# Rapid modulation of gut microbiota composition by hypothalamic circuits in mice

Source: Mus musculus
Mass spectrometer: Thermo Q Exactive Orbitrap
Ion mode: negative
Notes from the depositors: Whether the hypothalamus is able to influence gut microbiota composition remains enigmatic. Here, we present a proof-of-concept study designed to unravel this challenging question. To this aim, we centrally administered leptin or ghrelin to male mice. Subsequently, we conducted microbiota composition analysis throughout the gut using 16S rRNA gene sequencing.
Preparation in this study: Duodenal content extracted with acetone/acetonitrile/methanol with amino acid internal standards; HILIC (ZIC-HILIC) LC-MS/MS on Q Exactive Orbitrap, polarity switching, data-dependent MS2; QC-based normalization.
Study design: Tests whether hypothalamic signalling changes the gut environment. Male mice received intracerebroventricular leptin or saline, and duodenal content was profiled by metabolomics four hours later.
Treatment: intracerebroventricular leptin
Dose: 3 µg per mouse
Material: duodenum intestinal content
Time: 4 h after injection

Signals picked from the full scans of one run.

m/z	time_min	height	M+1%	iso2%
126.021	17.98	4.8e4	-	-
366.985	17.98	3.3e4	-	-
185.013	17.98	3.3e4	-	-
90.991	18.04	1.5e5	-	-
73.971	18.04	6.7e4	-	-
155.875	18.04	5.9e4	-	-
135.972	18.04	5.8e4	-	-
177.041	18.04	4.4e4	-	-
168.888	18.04	4.0e4	-	-
160.062	18.04	3.3e4	-	-
188.895	18.04	2.6e4	-	-
91.000	18.09	5.8e5	-	-
90.982	18.09	3.1e5	-	-
274.152	18.09	1.7e5	-	-
144.047	18.09	4.3e4	-	-
173.094	18.15	6.5e4	-	-
143.036	18.15	5.1e4	-	-
88.041	18.15	4.9e4	-	-
235.927	18.15	4.1e4	-	-
220.963	18.15	3.0e4	-	-
165.057	18.15	3.0e4	-	-
194.083	18.20	6.1e4	-	-
82.947	18.20	5.5e4	-	-
224.042	18.20	4.1e4	-	-
303.167	18.20	3.9e4	-	-
108.014	18.20	3.8e4	-	-
311.223	18.20	3.4e4	-	-
73.030	18.20	3.2e4	-	-
229.938	18.20	3.1e4	-	-
216.136	18.25	3.1e5	-	-
159.973	18.25	8.2e4	-	-
117.057	18.25	5.8e4	-	-
152.997	18.25	3.3e4	-	-
135.922	18.31	2.9e4	-	-
90.980	18.36	2.5e5	-	-
91.029	18.36	6.2e4	-	-
145.951	18.36	4.8e4	-	-
114.057	18.36	3.9e4	-	-
102.021	18.41	1.8e5	-	-
132.068	18.41	4.7e4	-	-
159.067	18.41	3.3e4	-	-
176.039	18.41	3.3e4	-	-
271.228	18.41	2.8e4	-	-
246.146	18.47	4.1e5	-	-
229.006	18.47	6.7e4	-	-
202.120	18.52	1.3e5	-	-
248.078	18.52	4.2e4	-	-
172.942	18.52	3.5e4	-	-
187.935	18.52	3.3e4	-	-
401.292	18.52	3.3e4	-	-
91.028	18.57	4.5e5	-	-
260.136	18.57	1.9e5	-	-
157.977	18.57	1.8e5	-	-
113.026	18.57	6.1e4	-	-
467.301	18.57	4.4e4	-	-
141.032	18.57	3.6e4	-	-
182.981	18.63	8.6e4	-	-
235.926	18.68	4.0e4	-	-
91.019	18.73	1.0e5	-	-
88.989	18.73	6.3e4	-	-
88.005	18.73	4.2e4	-	-
103.041	18.79	1.7e5	-	-
185.013	18.79	4.1e4	-	-
143.072	18.79	3.7e4	-	-
182.998	18.84	9.3e4	-	-
114.991	18.84	5.0e4	-	-
91.028	18.89	4.8e5	-	-
201.039	18.89	3.9e4	-	-
292.987	18.89	3.3e4	-	-
206.922	18.89	2.8e4	-	-
232.130	18.95	2.5e5	-	-
228.999	18.95	1.8e5	-	-
226.909	18.95	3.9e4	-	-
173.094	19.00	5.9e4	-	-
69.009	19.00	4.5e4	-	-
82.947	19.00	4.1e4	-	-
187.874	19.00	4.1e4	-	-
248.887	19.00	3.9e4	-	-
210.932	19.00	3.2e4	-	-
209.920	19.00	3.1e4	-	-
185.058	19.00	3.0e4	-	-
136.029	19.00	3.0e4	-	-
94.012	19.05	7.5e4	-	-
146.973	19.05	6.2e4	-	-
182.978	19.05	4.8e4	-	-
310.932	19.05	4.2e4	-	-
173.967	19.11	2.8e4	-	-
90.981	19.16	4.4e5	-	-
326.904	19.16	6.3e4	-	-
316.948	19.16	2.9e4	-	-
91.027	19.21	2.6e5	-	-
170.945	19.21	5.2e4	-	-
143.036	19.21	4.1e4	-	-
160.045	19.21	2.8e4	-	-
170.834	19.27	3.1e5	-	-
174.003	19.27	2.9e5	-	-
168.837	19.27	2.0e5	-	-
172.831	19.27	1.3e5	-	-
199.850	19.27	6.1e4	-	-
182.898	19.27	3.4e4	-	-
144.925	19.27	3.1e4	-	-
197.853	19.32	1.6e5	-	-
195.856	19.32	1.4e5	-	-
88.041	19.32	4.9e4	-	-
138.861	19.32	2.6e4	-	-
91.021	19.38	5.9e4	-	-
139.005	19.38	3.1e4	-	-
197.809	19.43	1.1e5	-	-
195.812	19.43	1.0e5	-	-
211.914	19.43	8.1e4	-	-
151.062	19.43	5.0e4	-	-
174.829	19.43	4.0e4	-	-
135.972	19.43	3.0e4	-	-
90.981	19.48	4.6e5	-	-
180.974	19.48	1.8e5	-	-
255.822	19.48	1.3e5	-	-
146.984	19.48	8.8e4	-	-
116.908	19.48	5.4e4	-	-
91.026	19.53	2.2e5	-	-
92.929	19.53	7.0e4	-	-
313.098	19.53	6.3e4	-	-
243.062	19.53	4.8e4	-	-
84.944	19.53	4.3e4	-	-
172.987	19.53	3.1e4	-	-
216.877	19.59	7.7e5	-	-
231.944	19.59	1.1e5	-	-
125.026	19.59	8.5e4	-	-
145.951	19.59	5.7e4	-	-
295.228	19.59	4.5e4	-	-
292.987	19.59	4.1e4	-	-
172.099	19.59	3.9e4	-	-
192.067	19.59	3.4e4	-	-
91.029	19.64	3.2e5	-	-
186.898	19.64	1.6e5	-	-
188.934	19.64	5.7e4	-	-
131.047	19.64	4.0e4	-	-
155.047	19.64	3.6e4	-	-
316.921	19.69	4.7e4	-	-
91.028	19.75	4.7e5	-	-
124.985	19.75	8.3e4	-	-
173.966	19.75	3.6e4	-	-
187.935	19.75	3.1e4	-	-
191.863	19.75	3.1e4	-	-
241.899	19.80	4.3e5	-	-
122.896	19.80	1.3e5	-	-
168.888	19.80	9.7e4	-	-
245.895	19.80	9.3e4	-	-
182.980	19.80	8.1e4	-	-
210.868	19.80	7.2e4	-	-
204.925	19.80	6.4e4	-	-
213.911	19.80	5.5e4	-	-
157.885	19.80	4.8e4	-	-
255.233	19.80	4.2e4	-	-
165.838	19.80	3.3e4	-	-
212.885	19.85	1.9e5	-	-
190.019	19.85	5.4e4	-	-
146.925	19.85	4.2e4	-	-
239.904	19.85	3.8e4	-	-
141.869	19.91	2.0e5	-	-
243.899	19.91	1.7e5	-	-
257.819	19.91	1.3e5	-	-
215.881	19.91	1.0e5	-	-
181.948	19.91	1.0e5	-	-
88.989	19.91	5.3e4	-	-
136.911	19.91	5.2e4	-	-
262.883	19.91	3.6e4	-	-
182.898	19.91	3.4e4	-	-
91.028	19.96	3.5e5	-	-
163.874	19.96	5.3e4	-	-
137.037	19.96	4.2e4	-	-
206.922	19.96	3.3e4	-	-
265.950	20.02	5.9e4	-	-
62.985	20.02	4.2e4	-	-
304.236	20.02	2.9e4	-	-
90.981	20.07	4.2e5	-	-
143.866	20.07	1.4e5	-	-
91.018	20.07	9.1e4	-	-
188.896	20.07	5.6e4	-	-
124.892	20.07	3.7e4	-	-
666.164	20.07	2.5e4	-	-
130.089	20.12	3.8e5	-	-
209.067	20.12	2.4e5	-	-
148.045	20.12	2.4e5	-	-
179.057	20.12	1.8e5	-	-
151.062	20.12	7.4e4	-	-
137.047	20.12	5.9e4	-	-
74.025	20.12	5.8e4	-	-
177.041	20.18	3.9e4	-	-
126.021	20.18	3.2e4	-	-
213.884	20.23	8.1e4	-	-
142.983	20.23	4.2e4	-	-
186.865	20.28	6.5e4	-	-
240.902	20.28	5.4e4	-	-
178.978	20.28	4.4e4	-	-
185.058	20.28	2.8e4	-	-
327.921	20.34	7.4e4	-	-
125.037	20.34	5.4e4	-	-
141.032	20.34	3.6e4	-	-
152.997	20.34	3.5e4	-	-
160.041	20.34	3.0e4	-	-
